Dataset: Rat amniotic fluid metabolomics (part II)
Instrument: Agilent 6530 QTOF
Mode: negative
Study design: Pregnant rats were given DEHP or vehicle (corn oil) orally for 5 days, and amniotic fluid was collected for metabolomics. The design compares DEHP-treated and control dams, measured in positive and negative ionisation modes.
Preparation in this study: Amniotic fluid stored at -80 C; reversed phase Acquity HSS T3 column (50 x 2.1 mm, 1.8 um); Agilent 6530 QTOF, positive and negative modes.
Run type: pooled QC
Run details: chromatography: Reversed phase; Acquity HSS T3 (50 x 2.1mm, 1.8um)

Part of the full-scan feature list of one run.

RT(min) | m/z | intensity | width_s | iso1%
11.44 | 232.916 | 1.5e3 | 10 | -
11.47 | 197.080 | 2.5e3 | 6 | -
11.48 | 255.041 | 1.5e3 | 7 | -
11.49 | 265.070 | 2.2e3 | 6 | -
11.51 | 345.155 | 9.1e3 | 5 | 24
11.51 | 223.109 | 4.6e3 | 6 | -
11.53 | 600.390 | 3.4e3 | 5 | 41
11.56 | 453.157 | 1.7e3 | 19 | -
11.57 | 331.129 | 2.2e3 | 7 | 27
11.59 | 237.023 | 3.5e3 | 35 | 16
11.61 | 248.961 | 1.7e3 | 16 | -
11.61 | 199.097 | 1.5e3 | 7 | -
11.64 | 803.394 | 3.5e3 | 4 | 43
11.64 | 130.960 | 1.7e3 | 4 | -
11.73 | 345.156 | 3.7e3 | 5 | 17
11.73 | 227.087 | 3.3e3 | 5 | -
11.76 | 405.176 | 2.5e3 | 6 | -
11.76 | 215.033 | 1.4e3 | 30 | -
11.77 | 243.123 | 1.6e3 | 5 | -
11.78 | 361.222 | 3.5e3 | 6 | 21
11.81 | 209.081 | 5.6e3 | 5 | 14
11.81 | 140.986 | 4.9e3 | 622 | -
11.86 | 544.255 | 3.1e3 | 5 | 47
11.86 | 251.093 | 3.0e3 | 4 | -
11.86 | 545.249 | 2.7e3 | 5 | 54
11.86 | 309.133 | 2.1e3 | 4 | 24
11.86 | 255.113 | 2.5e3 | 4 | 18
11.86 | 256.955 | 1.4e3 | 26 | -
11.90 | 227.038 | 2.8e3 | 30 | -
11.91 | 439.163 | 2.1e3 | 5 | 36
11.92 | 347.151 | 3.2e3 | 5 | 26
11.96 | 130.953 | 2.0e3 | 12 | -
11.98 | 973.456 | 2.1e3 | 5 | 64
11.99 | 962.466 | 9.0e3 | 5 | 104
12.01 | 973.959 | 2.0e3 | 5 | 66
12.02 | 331.130 | 3.2e3 | 7 | 25
12.03 | 232.915 | 1.8e3 | 33 | -
12.05 | 707.764 | 3.4e3 | 5 | 72
12.08 | 157.086 | 6.4e3 | 12 | 13
12.08 | 219.847 | 1.5e3 | 20 | 25
12.09 | 628.729 | 3.6e3 | 5 | 59
12.11 | 337.025 | 4.8e3 | 6 | 19
12.11 | 437.122 | 3.1e3 | 4 | 24
12.11 | 303.055 | 1.7e3 | 4 | -
12.11 | 265.025 | 6.9e3 | 5 | 16
12.11 | 405.012 | 2.6e3 | 5 | 17
12.11 | 160.841 | 2.3e3 | 15 | -
12.11 | 130.951 | 1.8e3 | 4 | -
12.11 | 265.851 | 1.6e3 | 32 | -
12.11 | 326.997 | 1.5e3 | 4 | -
12.12 | 343.043 | 2.9e3 | 5 | -
12.13 | 162.838 | 2.4e3 | 10 | -
12.13 | 343.998 | 2.2e3 | 9 | -
12.15 | 387.182 | 1.6e3 | 14 | -
12.16 | 199.096 | 1.4e3 | 6 | -
12.16 | 255.114 | 3.9e3 | 9 | -
12.17 | 421.060 | 7.4e3 | 18 | -
12.17 | 331.130 | 5.4e3 | 6 | 25
12.17 | 130.955 | 1.6e3 | 4 | -
12.20 | 967.535 | 1.7e3 | 5 | 73
12.21 | 422.064 | 1.8e3 | 18 | -
12.26 | 343.995 | 2.4e3 | 214 | -
12.26 | 495.225 | 1.9e3 | 6 | 37
12.26 | 495.221 | 2.0e3 | 5 | 34
12.27 | 214.146 | 1.6e3 | 6 | -
12.28 | 214.143 | 1.9e3 | 4 | -
12.29 | 583.256 | 5.5e3 | 7 | 37
12.36 | 360.102 | 4.5e3 | 5 | 29
12.36 | 323.114 | 1.6e3 | 6 | 30
12.36 | 428.091 | 1.5e3 | 5 | -
12.43 | 248.962 | 2.3e3 | 67 | -
12.44 | 130.953 | 1.8e3 | 19 | -
12.49 | 221.946 | 1.9e3 | 63 | -
12.50 | 239.092 | 2.4e3 | 5 | -
12.51 | 352.086 | 4.8e3 | 21 | -
12.52 | 224.063 | 2.3e3 | 23 | 27
12.56 | 232.916 | 1.9e3 | 43 | -
12.60 | 891.494 | 5.2e3 | 7 | 109
12.62 | 190.928 | 1.9e3 | 182 | -
12.66 | 307.118 | 3.3e3 | 5 | 22
12.73 | 230.057 | 2.4e3 | 22 | -
12.73 | 261.023 | 1.6e3 | 22 | -
12.74 | 962.447 | 8.3e3 | 5 | 50
12.74 | 984.429 | 1.4e3 | 5 | 51
12.76 | 230.956 | 1.5e3 | 39 | -
12.78 | 884.413 | 2.0e3 | 4 | 92
12.81 | 173.117 | 3.0e3 | 6 | 10
12.86 | 397.179 | 4.5e3 | 5 | 24
12.87 | 407.208 | 2.6e3 | 5 | 28
12.88 | 738.833 | 1.7e3 | 6 | 75
12.89 | 727.844 | 4.5e3 | 5 | 83
12.89 | 451.141 | 4.1e3 | 12 | -
12.95 | 248.962 | 1.8e3 | 10 | -
12.98 | 361.223 | 2.7e3 | 7 | 24
12.99 | 331.153 | 1.7e3 | 4 | -
12.99 | 702.381 | 1.5e3 | 6 | 49
13.00 | 201.113 | 4.3e3 | 5 | 8
13.01 | 445.205 | 2.3e3 | 5 | 26
13.02 | 283.117 | 3.3e3 | 5 | 16
13.04 | 73.030 | 1.5e3 | 5 | -
13.04 | 283.264 | 1.5e3 | 35 | -
13.05 | 471.202 | 4.4e3 | 4 | 34
13.05 | 351.075 | 2.3e3 | 6 | -
13.06 | 508.277 | 4.4e3 | 4 | 32
13.06 | 319.051 | 3.9e3 | 6 | -
13.06 | 325.067 | 2.9e3 | 6 | 23
13.06 | 493.184 | 2.8e3 | 4 | 34
13.06 | 387.037 | 2.1e3 | 6 | 23
13.06 | 317.106 | 1.7e3 | 5 | -
13.06 | 315.041 | 1.5e3 | 7 | -
13.06 | 279.076 | 1.5e3 | 4 | -
13.06 | 289.105 | 6.2e3 | 6 | 17
13.06 | 357.093 | 2.0e3 | 6 | 22
13.06 | 457.225 | 1.9e3 | 4 | 30
13.09 | 159.102 | 7.0e3 | 5 | 13
13.10 | 589.304 | 2.0e3 | 5 | 40
13.11 | 200.129 | 5.4e3 | 5 | -
13.14 | 409.224 | 2.0e3 | 5 | 32
13.15 | 130.951 | 2.4e3 | 39 | -
13.15 | 530.164 | 2.0e3 | 5 | 26
13.15 | 399.194 | 1.6e3 | 6 | 31
13.15 | 189.091 | 1.4e3 | 6 | -
13.16 | 213.113 | 3.8e3 | 5 | 15
13.17 | 130.953 | 2.3e3 | 13 | -
13.21 | 215.033 | 1.5e3 | 20 | -
13.23 | 361.222 | 2.2e3 | 6 | 20
13.28 | 190.934 | 1.5e3 | 3 | -
13.31 | 207.931 | 1.6e3 | 230 | -
13.33 | 251.038 | 2.0e3 | 41 | 15
13.34 | 223.097 | 3.7e3 | 7 | -
13.36 | 437.055 | 3.0e3 | 16 | 29
13.36 | 130.950 | 2.2e3 | 6 | -
13.39 | 130.954 | 2.3e3 | 4 | -
13.40 | 385.171 | 2.2e3 | 12 | -
13.45 | 313.119 | 3.1e3 | 4 | 22
13.47 | 314.034 | 1.9e3 | 5 | -
13.49 | 413.201 | 2.2e3 | 14 | 28
13.49 | 213.111 | 1.6e3 | 7 | -
13.51 | 381.122 | 1.1e4 | 4 | 19
13.52 | 345.146 | 8.5e3 | 5 | 22
13.55 | 966.001 | 7.6e3 | 1402 | 27
13.55 | 343.213 | 3.0e3 | 6 | -
13.56 | 954.991 | 2.8e3 | 5 | 89
13.56 | 222.114 | 3.7e3 | 5 | -
13.59 | 232.916 | 1.6e3 | 52 | -
13.67 | 377.161 | 1.7e3 | 11 | -
13.73 | 248.961 | 2.1e3 | 97 | -
13.78 | 248.902 | 1.5e3 | 21 | -
13.82 | 244.909 | 3.9e3 | 27 | -
13.82 | 541.265 | 5.1e3 | 5 | 36
13.83 | 246.906 | 4.0e3 | 27 | 15
13.85 | 543.279 | 3.2e3 | 5 | -
13.87 | 424.197 | 2.3e3 | 6 | -
13.87 | 493.153 | 2.0e3 | 5 | 45
13.87 | 473.183 | 1.5e3 | 7 | -
13.88 | 343.212 | 7.4e3 | 5 | 21
13.88 | 401.183 | 1.5e3 | 7 | -
13.89 | 225.111 | 2.8e3 | 7 | 22
13.91 | 204.948 | 1.9e3 | 18 | -
13.92 | 539.251 | 1.7e3 | 5 | 38
13.96 | 183.102 | 2.1e3 | 7 | -
13.99 | 431.227 | 1.8e3 | 5 | -
14.00 | 225.071 | 2.0e3 | 4 | -
14.01 | 609.253 | 2.0e3 | 6 | 38
14.05 | 190.928 | 2.1e3 | 152 | -
14.06 | 225.107 | 1.5e3 | 4 | -
14.07 | 349.096 | 2.3e3 | 5 | 27
14.10 | 178.974 | 2.1e3 | 73 | -
14.12 | 134.868 | 1.7e3 | 20 | -
14.12 | 225.065 | 1.5e3 | 7 | -
14.15 | 230.955 | 1.5e3 | 96 | -
14.17 | 343.212 | 4.4e3 | 12 | 25
14.17 | 213.113 | 1.6e3 | 5 | -
14.20 | 228.161 | 2.4e3 | 5 | -
14.21 | 253.108 | 4.2e3 | 7 | -
14.22 | 600.285 | 3.2e3 | 10 | 36
14.22 | 225.068 | 1.6e3 | 5 | -
14.23 | 411.187 | 3.6e3 | 11 | 28
14.24 | 520.166 | 1.6e3 | 4 | -
14.25 | 225.110 | 1.6e3 | 7 | -
14.28 | 263.128 | 4.2e3 | 5 | 17
14.32 | 178.976 | 1.7e3 | 5 | -
14.32 | 433.211 | 1.4e3 | 5 | -
14.32 | 481.243 | 1.5e3 | 5 | 35
14.33 | 541.264 | 4.6e3 | 5 | 32
14.37 | 207.932 | 2.0e3 | 54 | -
14.41 | 387.184 | 4.2e3 | 12 | 27
14.42 | 304.914 | 2.2e3 | 221 | -
14.44 | 347.186 | 2.0e3 | 6 | 25
14.45 | 382.153 | 2.7e3 | 7 | -
14.46 | 607.238 | 1.7e3 | 5 | 33
14.47 | 349.096 | 5.2e3 | 5 | 27
14.50 | 378.102 | 2.2e3 | 19 | -
14.50 | 178.974 | 1.7e3 | 17 | -
14.52 | 759.385 | 3.0e3 | 4 | 74
14.54 | 251.092 | 6.8e3 | 6 | 14
14.54 | 180.103 | 5.8e3 | 6 | 12
14.56 | 371.175 | 2.9e3 | 13 | -
14.57 | 370.177 | 8.2e3 | 15 | -
14.57 | 437.162 | 3.8e3 | 17 | -
